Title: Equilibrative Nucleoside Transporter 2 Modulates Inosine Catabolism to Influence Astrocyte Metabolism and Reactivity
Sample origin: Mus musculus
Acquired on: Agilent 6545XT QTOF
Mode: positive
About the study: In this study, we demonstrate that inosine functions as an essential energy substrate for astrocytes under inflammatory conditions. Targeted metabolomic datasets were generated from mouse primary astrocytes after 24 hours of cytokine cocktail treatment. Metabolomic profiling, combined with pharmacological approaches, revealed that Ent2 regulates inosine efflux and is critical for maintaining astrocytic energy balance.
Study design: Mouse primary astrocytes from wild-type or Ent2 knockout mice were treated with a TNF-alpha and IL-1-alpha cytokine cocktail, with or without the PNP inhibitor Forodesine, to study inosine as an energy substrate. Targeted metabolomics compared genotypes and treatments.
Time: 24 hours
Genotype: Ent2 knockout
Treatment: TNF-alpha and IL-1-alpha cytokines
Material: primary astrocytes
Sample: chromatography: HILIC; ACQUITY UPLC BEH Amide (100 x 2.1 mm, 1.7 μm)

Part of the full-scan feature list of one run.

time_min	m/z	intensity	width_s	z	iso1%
3.30	1000.623	6.9e2	4	1	62
3.30	756.679	6.2e2	2	-	-
3.30	722.724	6.1e2	3	-	-
3.30	194.905	4.0e2	2	-	-
3.30	1004.609	3.4e2	2	-	-
3.30	918.676	3.2e2	2	-	-
3.30	610.849	3.1e2	3	-	-
3.31	1100.595	1.2e3	3	1	35
3.31	768.729	1.1e3	5	-	-
3.31	904.642	1.1e3	3	1	40
3.31	1002.618	8.8e2	2	-	-
3.31	1098.600	8.6e2	3	1	53
3.31	292.881	7.9e2	4	-	-
3.31	488.834	7.3e2	4	-	-
3.31	902.647	7.3e2	4	1	87
3.31	586.811	7.0e2	4	-	-
3.31	785.701	6.7e2	3	-	-
3.31	932.667	6.7e2	4	1	72
3.31	786.701	6.0e2	3	-	-
3.31	854.657	5.8e2	2	1	72
3.31	952.632	5.7e2	2	1	81
3.31	736.714	5.6e2	2	1	68
3.31	784.701	4.8e2	2	-	-
3.31	735.714	3.9e2	2	-	-
3.31	755.680	3.1e2	2	-	-
3.32	964.680	1.2e3	6	-	-
3.32	883.677	6.6e2	4	1	66
3.32	981.654	5.4e2	4	-	-
3.32	814.722	5.0e2	5	1	69
3.32	388.860	4.7e2	3	-	-
3.32	834.690	4.6e2	4	-	-
3.32	882.678	4.0e2	3	-	-
3.32	1196.580	2.9e2	2	-	-
3.32	376.826	2.7e2	2	-	-
3.33	866.706	6.6e2	6	-	-
3.33	982.654	5.6e2	4	-	-
3.33	1198.573	4.2e2	3	-	-
3.33	931.668	4.0e2	3	-	-
3.33	1031.642	3.6e2	2	-	-
3.33	1030.643	3.5e2	3	-	-
3.33	1080.630	3.4e2	2	-	-
3.33	833.692	3.2e2	3	-	-
3.33	1079.634	2.7e2	2	-	-
3.33	912.699	6.7e2	5	1	67
3.33	1157.643	5.9e2	8	-	-
3.33	1256.615	5.9e2	12	-	-
3.33	911.700	4.0e2	5	-	-
3.33	1128.620	3.8e2	4	1	94
3.33	1258.609	3.4e2	5	-	-
3.33	1109.651	3.4e2	3	-	-
3.33	632.818	3.1e2	14	-	-
3.33	962.187	2.9e2	3	-	-
3.33	913.199	2.6e2	3	2	172
3.34	631.823	4.6e2	19	-	-
3.34	1010.676	4.0e2	7	1	96
3.34	980.656	3.4e2	3	-	-
3.34	1354.592	2.9e2	8	-	-
3.35	1254.618	4.4e2	12	-	-
3.35	140.937	4.2e2	13	-	-
3.36	1156.642	1.4e3	9	-	-
3.36	826.774	9.1e2	22	-	-
3.37	336.890	1.4e3	24	-	-
3.37	921.755	8.4e2	20	-	-
3.38	728.797	9.3e2	21	-	-
3.38	1452.569	3.4e2	9	-	-
3.38	238.913	7.6e2	24	-	-
3.38	1137.673	3.0e2	4	-	-
3.38	1088.685	2.9e2	2	-	-
3.39	1119.705	4.2e2	19	-	-
3.40	531.848	1.2e3	22	-	-
3.40	434.867	3.6e2	21	-	-
3.41	1022.727	6.6e2	21	-	-
3.42	924.750	9.5e2	21	-	-
3.42	727.801	5.8e2	20	-	-
3.42	1120.703	5.0e2	20	-	-
3.42	1215.682	3.7e2	18	-	-
3.43	1116.706	1.2e3	21	-	-
3.43	1167.692	4.0e2	16	-	-
3.44	431.873	7.2e2	22	-	-
3.44	1186.661	2.5e2	4	-	-
3.46	1137.672	3.5e2	5	1	113
3.47	1214.682	6.0e2	20	-	-
3.47	825.777	5.7e2	22	-	-
3.48	1118.705	1.3e3	19	-	-
3.48	1217.681	2.9e2	3	-	-
3.50	1117.706	5.7e2	20	-	-
3.50	1021.729	4.6e2	20	-	-
3.56	1216.680	7.2e2	19	-	-
3.56	1218.679	3.3e2	8	-	-
3.60	1166.689	4.0e2	3	-	-
3.61	1412.633	3.8e2	15	-	-
3.62	140.937	2.8e2	3	-	-
3.68	904.779	1.1e3	2	-	-
3.68	808.801	8.2e2	3	-	-
3.68	1002.755	7.4e2	3	-	-
3.68	906.777	6.4e2	3	-	-
3.68	1004.753	5.1e2	2	-	-
3.70	416.894	1.2e3	2	-	-
3.71	220.941	1.4e3	2	-	-
3.72	972.941	1.4e3	1	-	-
3.73	1038.970	9.4e2	2	-	-
3.73	1120.972	7.0e2	2	-	-
3.73	859.993	5.5e2	4	-	-
3.73	1202.975	4.5e2	3	-	-
3.74	974.008	3.8e2	2	-	-
3.74	981.994	3.7e2	2	-	-
3.74	915.965	2.8e2	3	-	-
3.75	1171.027	9.7e2	3	-	-
3.76	1089.025	1.3e3	3	1	33
3.76	1104.999	9.2e2	4	1	31
3.76	1112.985	4.0e2	3	-	-
3.76	892.005	2.9e2	2	-	-
3.77	948.981	1.3e3	3	-	-
3.77	1022.997	1.3e3	4	1	31
3.77	964.954	9.9e2	4	-	-
3.77	1128.959	4.8e2	3	-	-
3.77	907.979	2.8e2	3	-	-
3.78	866.978	1.5e3	3	-	-
3.78	882.952	1.3e3	2	-	-
3.78	898.926	9.5e2	2	-	-
3.78	374.962	9.0e2	2	-	-
3.78	890.938	8.9e2	2	-	-
3.78	1046.957	6.2e2	3	-	-
3.78	382.948	1.5e3	3	-	-
3.78	734.920	1.4e3	2	-	-
3.78	726.934	1.3e3	2	-	-
3.78	644.930	1.2e3	3	-	-
3.78	808.936	1.1e3	2	-	-
3.78	816.923	1.1e3	2	-	-
3.78	742.908	9.0e2	2	-	-
3.78	832.897	8.3e2	2	-	-
3.78	914.900	6.0e2	2	-	-
3.78	824.911	5.9e2	2	-	-
3.78	204.967	5.5e2	3	-	-
3.79	488.913	1.5e3	3	-	-
3.79	480.925	1.4e3	3	-	-
3.79	586.889	1.2e3	2	-	-
3.79	390.936	9.9e2	2	-	-
3.79	750.894	9.7e2	2	-	-
3.79	668.891	8.9e2	2	-	-
3.79	676.878	8.2e2	3	-	-
3.79	660.904	7.5e2	3	-	-
3.79	758.881	7.4e2	2	-	-
3.79	766.868	6.5e2	2	-	-
3.79	774.855	6.4e2	2	-	-
3.79	220.941	6.1e2	3	-	-
3.79	840.883	5.7e2	2	-	-
3.79	310.932	4.3e2	2	-	-
3.79	414.953	4.2e2	2	-	-
3.80	234.917	1.3e3	3	-	-
3.80	578.902	1.1e3	3	-	-
3.80	496.900	1.0e3	3	-	-
3.80	398.922	9.6e2	3	-	-
3.80	594.876	8.8e2	2	-	-
3.80	504.886	8.1e2	3	-	-
3.80	430.928	7.1e2	2	-	-
3.80	692.852	5.8e2	2	-	-
3.80	684.865	5.7e2	2	-	-
3.80	406.909	5.6e2	2	-	-
3.80	326.905	5.1e2	4	-	-
3.80	512.930	5.0e2	2	-	-
3.80	242.961	4.6e2	2	-	-
3.81	414.897	9.9e2	3	-	-
3.81	512.873	8.6e2	3	-	-
3.81	610.850	6.3e2	3	-	-
3.81	446.902	6.2e2	4	-	-
3.81	266.922	6.1e2	5	-	-
3.81	602.863	5.4e2	3	-	-
3.81	528.905	4.9e2	3	-	-
3.81	84.964	4.6e2	6	-	-
3.81	348.924	4.4e2	2	-	-
3.81	318.918	4.2e2	2	-	-
3.81	626.823	4.2e2	3	-	-
3.81	364.899	4.0e2	3	-	-
3.81	700.840	3.8e2	2	-	-
3.81	422.884	3.5e2	2	-	-
3.81	536.834	3.2e2	2	-	-
3.82	332.894	1.4e3	4	-	-
3.82	340.881	9.9e2	5	-	-
3.82	430.871	8.1e2	3	-	-
3.82	528.847	7.1e2	3	-	-
3.82	446.845	6.4e2	4	-	-
3.82	708.826	4.7e2	2	-	-
3.82	544.878	4.5e2	3	-	-
3.82	462.876	4.3e2	3	-	-
3.82	274.909	4.2e2	2	-	-
3.82	618.837	3.9e2	2	-	-
3.82	520.860	3.9e2	2	-	-
3.82	568.840	3.1e2	2	-	-
3.83	146.926	1.1e3	6	-	-
3.83	250.891	7.2e2	7	-	-
3.83	544.820	4.9e2	2	-	-
3.83	470.862	4.4e2	3	-	-
3.83	372.885	3.9e2	2	-	-
3.83	454.832	3.8e2	2	-	-
3.83	478.849	3.3e2	2	-	-
3.83	348.868	1.3e3	5	-	-
3.83	282.896	6.0e2	5	-	-
3.83	298.871	5.3e2	2	-	-
3.83	290.883	5.3e2	6	-	-
